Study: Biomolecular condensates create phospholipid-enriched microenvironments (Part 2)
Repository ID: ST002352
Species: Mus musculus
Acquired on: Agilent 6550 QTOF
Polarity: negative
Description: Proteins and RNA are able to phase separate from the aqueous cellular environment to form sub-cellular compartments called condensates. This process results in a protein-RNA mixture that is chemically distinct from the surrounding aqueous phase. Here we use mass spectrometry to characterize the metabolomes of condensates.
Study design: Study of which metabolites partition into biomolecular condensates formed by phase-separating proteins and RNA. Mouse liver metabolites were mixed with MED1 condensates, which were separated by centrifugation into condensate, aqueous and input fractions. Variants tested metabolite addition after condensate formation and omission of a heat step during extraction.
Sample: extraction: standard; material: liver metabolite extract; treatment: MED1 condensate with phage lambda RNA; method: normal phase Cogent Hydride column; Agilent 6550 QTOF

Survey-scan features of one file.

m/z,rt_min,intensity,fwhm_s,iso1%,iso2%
561.861,22.91,4.7e4,128,-,-
380.907,22.93,6.0e5,163,30,-
292.892,22.93,1.6e5,191,-,-
349.918,22.93,1.5e5,173,-,-
260.919,22.93,7.4e4,184,-,-
562.858,22.93,6.4e4,126,-,-
274.935,22.93,4.9e4,201,-,-
336.899,22.95,5.4e5,177,-,-
232.925,22.95,4.3e5,149,-,-
172.958,22.95,3.9e5,353,-,-
155.002,22.95,3.1e5,660,-,-
379.910,22.95,3.0e5,152,-,-
394.922,22.95,2.9e5,151,-,-
272.938,22.95,2.5e5,193,-,-
335.903,22.95,1.4e5,171,-,-
393.925,22.95,1.3e5,144,-,-
233.925,22.95,7.6e4,140,-,-
692.828,22.95,7.1e4,125,-,-
408.937,22.95,6.4e4,163,-,-
588.854,22.96,1.6e5,135,45,-
498.896,22.96,1.0e5,133,-,-
486.878,22.96,9.4e4,138,-,-
257.925,22.96,8.8e4,188,-,-
362.896,22.96,6.3e4,150,31,-
543.851,22.96,5.2e4,131,-,-
482.887,22.98,6.4e4,141,-,-
290.948,22.98,5.5e4,187,-,-
273.937,22.98,5.2e4,174,-,-
439.877,23.00,1.1e5,145,-,-
246.941,23.01,2.1e5,145,-,-
186.974,23.03,2.5e5,356,-,-
364.930,23.03,1.4e5,175,-,-
602.869,23.05,4.9e4,123,-,-
395.922,23.06,7.8e4,151,-,-
302.929,23.13,1.2e5,191,-,-
200.990,23.29,5.7e4,361,-,-
340.001,23.66,5.2e4,155,-,-
316.945,23.86,9.5e4,187,-,-
290.100,23.99,6.3e5,118,-,-
212.971,24.00,5.4e4,329,-,-
